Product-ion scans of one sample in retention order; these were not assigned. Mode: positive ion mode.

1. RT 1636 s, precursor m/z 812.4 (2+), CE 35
ProductMz = 666.1, 667.2, 680.2, 681.1, 682.1, 723.1, 723.9, 736.8, 737.7, 738.5, 788.8, 789.5, 794.7, 1066.5, 1067.5, 1068.4, 1164.5, 1165.5, 1166.5, 1167.5, 1223.6, 1224.5
Abundance = 430, 1300, 1736, 4504, 590, 889, 590, 2952, 10000, 1489, 457, 2932, 1189, 570, 494, 375, 390, 850, 1072, 1235, 457, 515

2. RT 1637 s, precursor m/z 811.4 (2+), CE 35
ProductMz = 666.2, 667.0, 671.7, 680.2, 681.0, 722.8, 723.6, 728.1, 736.8, 737.5, 788.5, 793.7, 801.9, 994.5, 995.5, 1065.5, 1066.5, 1164.5, 1165.5, 1166.6, 1221.5, 1222.5
Abundance = 1166, 503, 345, 5127, 1586, 1749, 518, 547, 10000, 2949, 2484, 1188, 433, 363, 356, 428, 776, 885, 2131, 558, 318, 725

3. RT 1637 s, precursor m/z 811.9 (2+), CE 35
ProductMz = 666.2, 666.8, 667.6, 680.0, 680.7, 681.5, 723.2, 728.7, 736.7, 737.5, 789.0, 794.1, 802.7, 1065.5, 1066.4, 1067.4, 1164.7, 1165.5, 1166.5, 1167.5, 1222.4, 1223.6
Abundance = 556, 1010, 598, 1267, 5352, 1320, 1282, 610, 4155, 10000, 3240, 1223, 527, 451, 645, 719, 498, 1103, 1761, 808, 779, 797

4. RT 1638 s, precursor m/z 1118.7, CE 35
ProductMz = 475.3, 719.9, 891.6, 951.3, 1062.1
Abundance = 6162, 7949, 2910, 6147, 10000

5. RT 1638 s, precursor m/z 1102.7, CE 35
ProductMz = 339.2, 358.2, 485.3, 486.4, 487.4, 608.1, 647.3, 648.3, 665.3, 666.3, 892.6, 971.0, 971.6, 989.4, 1044.6, 1074.5, 1084.1, 1084.7
Abundance = 476, 320, 1010, 1133, 562, 1228, 2113, 2834, 5586, 10000, 586, 339, 760, 729, 2500, 437, 577, 3254

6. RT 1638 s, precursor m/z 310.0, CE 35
ProductMz = 175.1, 177.0, 180.1, 202.0, 203.9, 208.1, 209.1, 210.2, 244.0, 245.0, 246.0, 247.1, 267.9, 282.0
Abundance = 322, 477, 324, 779, 1644, 587, 699, 452, 2820, 379, 5679, 709, 4451, 10000

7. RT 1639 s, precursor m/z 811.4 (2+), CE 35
ProductMz = 665.8, 666.7, 680.4, 681.4, 722.5, 723.1, 728.1, 736.9, 737.9, 788.5, 793.6, 802.0, 995.5, 1065.5, 1066.5, 1164.5, 1165.5, 1166.6, 1222.6
Abundance = 316, 908, 5073, 361, 370, 922, 339, 10000, 442, 1580, 748, 332, 302, 303, 714, 607, 1462, 537, 485

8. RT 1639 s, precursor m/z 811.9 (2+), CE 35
ProductMz = 665.8, 666.8, 680.0, 680.8, 681.4, 722.6, 723.5, 728.4, 736.8, 737.4, 738.1, 789.0, 793.9, 794.5, 802.6, 1066.6, 1067.6, 1164.5, 1165.5, 1166.5, 1222.4, 1223.5
Abundance = 485, 1858, 1915, 5728, 1394, 608, 1769, 873, 5352, 10000, 2089, 3516, 647, 823, 753, 957, 616, 794, 1509, 1924, 682, 935

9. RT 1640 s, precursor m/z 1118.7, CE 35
ProductMz = 503.2, 594.4, 935.1, 1008.9
Abundance = 8857, 10000, 9512, 3159

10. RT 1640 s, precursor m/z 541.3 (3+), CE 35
ProductMz = 491.3, 497.8, 509.8, 525.6, 680.1, 736.5
Abundance = 1229, 406, 1146, 541, 480, 10000

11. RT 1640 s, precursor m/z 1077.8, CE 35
ProductMz = 529.6, 878.9, 915.4, 940.4, 964.4, 965.5
Abundance = 3909, 4409, 8687, 10000, 5464, 5366

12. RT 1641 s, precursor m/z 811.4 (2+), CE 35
ProductMz = 666.3, 667.0, 680.4, 681.4, 722.9, 723.6, 728.2, 736.9, 737.9, 788.5, 793.7, 1065.5, 1066.4, 1164.6, 1165.5, 1166.5, 1222.5
Abundance = 710, 424, 5103, 328, 1133, 358, 422, 10000, 457, 1844, 1243, 303, 635, 717, 1558, 406, 682

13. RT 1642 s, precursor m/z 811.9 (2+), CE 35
ProductMz = 666.2, 667.0, 680.1, 681.0, 682.0, 722.8, 723.6, 728.2, 728.9, 736.9, 737.7, 788.8, 789.5, 794.2, 1066.5, 1067.4, 1164.5, 1165.5, 1166.5, 1167.6, 1222.5, 1223.5
Abundance = 782, 1333, 2781, 4912, 399, 722, 1263, 586, 403, 6479, 10000, 2162, 767, 1359, 581, 729, 490, 1367, 1619, 433, 479, 794

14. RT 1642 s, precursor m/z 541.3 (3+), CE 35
ProductMz = 491.4, 497.8, 509.7, 525.8, 680.0, 736.6
Abundance = 1700, 421, 742, 686, 375, 10000

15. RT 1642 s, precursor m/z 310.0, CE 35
ProductMz = 174.9, 177.0, 202.0, 204.0, 208.1, 209.1, 240.0, 244.1, 245.1, 246.1, 247.1, 268.0, 282.0
Abundance = 313, 588, 821, 1665, 325, 421, 404, 2622, 497, 5625, 834, 3625, 10000

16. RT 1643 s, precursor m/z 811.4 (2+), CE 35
ProductMz = 665.8, 666.4, 680.4, 681.4, 722.8, 723.6, 728.1, 736.9, 738.0, 788.5, 793.7, 1065.5, 1066.5, 1164.5, 1165.4, 1166.5, 1222.5
Abundance = 312, 1026, 4617, 369, 1313, 344, 473, 10000, 328, 2444, 901, 392, 494, 503, 1259, 424, 574

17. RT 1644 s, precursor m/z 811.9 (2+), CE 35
ProductMz = 665.8, 666.8, 680.3, 681.0, 722.5, 723.4, 728.8, 736.8, 737.5, 789.0, 794.2, 802.6, 1065.5, 1066.5, 1067.4, 1164.5, 1165.5, 1166.5, 1167.6, 1222.5, 1223.5
Abundance = 397, 1149, 2576, 4336, 450, 1179, 467, 4019, 10000, 2859, 1083, 509, 335, 459, 646, 633, 912, 1820, 353, 455, 909

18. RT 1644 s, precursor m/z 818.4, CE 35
ProductMz = 472.3, 571.2, 642.4, 666.0, 680.0, 688.1, 722.6, 727.6, 736.6, 744.4, 769.2, 778.0, 786.6, 801.1, 801.9, 808.4
Abundance = 602, 415, 382, 1577, 4526, 516, 666, 641, 6147, 1234, 435, 4387, 10000, 1627, 378, 629

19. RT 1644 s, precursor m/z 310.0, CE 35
ProductMz = 177.2, 202.1, 204.1, 208.1, 209.1, 244.0, 245.2, 246.1, 247.1, 267.9, 282.0
Abundance = 550, 840, 1541, 443, 508, 2756, 625, 5215, 697, 4163, 10000

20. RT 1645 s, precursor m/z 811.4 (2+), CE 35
ProductMz = 666.2, 680.2, 681.0, 722.8, 723.6, 727.8, 736.9, 738.0, 788.3, 788.9, 794.0, 802.2, 1066.5, 1164.5, 1165.5, 1166.6, 1222.5
Abundance = 1276, 3784, 1248, 1003, 323, 478, 10000, 502, 1324, 437, 712, 355, 501, 721, 1650, 470, 699

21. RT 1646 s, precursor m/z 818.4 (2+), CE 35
ProductMz = 472.2, 571.3, 666.1, 680.0, 687.8, 722.6, 736.6, 744.5, 777.9, 778.5, 786.4, 787.0, 801.2, 808.6, 994.5, 1065.4, 1066.6, 1164.5, 1165.7, 1221.5, 1222.6, 1358.7
Abundance = 1000, 919, 1853, 6499, 772, 2002, 10000, 1738, 6816, 1926, 8267, 5322, 2341, 956, 1449, 2257, 1146, 6157, 2600, 1744, 725, 1146

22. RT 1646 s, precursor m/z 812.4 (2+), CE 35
ProductMz = 666.6, 667.5, 680.5, 681.4, 723.2, 723.9, 724.5, 728.7, 736.8, 737.8, 789.5, 794.3, 795.0, 803.2, 1066.5, 1067.6, 1165.5, 1166.5, 1167.5, 1222.4, 1223.5, 1224.6
Abundance = 563, 726, 2749, 3022, 559, 845, 356, 453, 2568, 10000, 2426, 375, 659, 609, 392, 487, 677, 1000, 883, 349, 428, 481

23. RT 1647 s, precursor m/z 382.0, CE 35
ProductMz = 313.0, 314.0
Abundance = 827, 10000

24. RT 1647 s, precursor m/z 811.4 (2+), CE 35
ProductMz = 666.3, 667.0, 680.2, 681.0, 723.2, 727.8, 728.5, 736.8, 737.5, 788.5, 793.2, 794.0, 802.1, 995.4, 1065.5, 1066.4, 1164.4, 1165.5, 1166.5, 1221.6, 1222.6, 1223.6
Abundance = 1235, 326, 4868, 1453, 1680, 556, 502, 10000, 3367, 2622, 304, 998, 550, 447, 424, 1093, 908, 2269, 477, 359, 737, 383

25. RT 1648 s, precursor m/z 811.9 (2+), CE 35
ProductMz = 308.2, 666.2, 667.0, 680.6, 681.4, 722.7, 723.5, 728.8, 736.7, 737.5, 738.4, 789.0, 794.1, 1066.5, 1067.5, 1164.8, 1165.6, 1166.5, 1167.5, 1222.6, 1223.5
Abundance = 302, 556, 1078, 5884, 1036, 392, 1273, 379, 3958, 10000, 343, 2725, 1146, 599, 473, 757, 906, 1637, 363, 364, 589

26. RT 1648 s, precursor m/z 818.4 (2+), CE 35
ProductMz = 472.2, 571.3, 665.8, 680.0, 722.5, 736.5, 744.3, 745.0, 777.8, 778.5, 786.6, 795.7, 800.8, 801.4, 994.5, 1065.5, 1066.4, 1164.5, 1165.5, 1221.7, 1222.7, 1358.6
Abundance = 1036, 593, 1313, 5850, 1080, 7349, 1080, 801, 5273, 1230, 10000, 575, 1610, 1377, 1235, 1552, 1048, 3591, 1976, 1873, 764, 981

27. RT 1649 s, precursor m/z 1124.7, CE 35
ProductMz = 995.5, 1038.6, 1066.5, 1067.7, 1096.6, 1106.6
Abundance = 745, 368, 10000, 461, 318, 2576

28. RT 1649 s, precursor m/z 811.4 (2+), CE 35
ProductMz = 666.2, 680.2, 680.9, 681.5, 722.8, 723.5, 728.0, 736.8, 737.5, 788.3, 789.1, 794.1, 802.1, 995.3, 1066.5, 1067.5, 1164.5, 1165.6, 1166.6, 1221.4, 1222.5, 1223.5
Abundance = 826, 4055, 1400, 363, 914, 450, 444, 10000, 3691, 1547, 594, 804, 436, 380, 798, 348, 648, 2069, 536, 343, 963, 398

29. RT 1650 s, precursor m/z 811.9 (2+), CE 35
ProductMz = 666.2, 666.8, 679.8, 680.7, 681.5, 723.3, 728.7, 736.7, 737.4, 788.8, 789.6, 794.2, 802.3, 995.4, 1066.5, 1067.5, 1164.6, 1165.6, 1166.5, 1167.5, 1222.5, 1223.6
Abundance = 504, 895, 764, 5137, 1055, 1043, 514, 3176, 10000, 2107, 492, 1327, 387, 300, 377, 545, 678, 981, 1127, 372, 577, 520

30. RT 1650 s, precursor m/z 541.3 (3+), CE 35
ProductMz = 491.4, 498.0, 509.7, 525.7, 679.9, 736.5
Abundance = 1334, 365, 943, 607, 376, 10000

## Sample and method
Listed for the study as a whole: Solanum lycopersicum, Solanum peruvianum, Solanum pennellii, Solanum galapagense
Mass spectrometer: LTQ-FT (Thermo Fisher Scientific)
Run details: tissue: fruit; organism: Solanum lycopersicum; cultivar: Furikoma
Data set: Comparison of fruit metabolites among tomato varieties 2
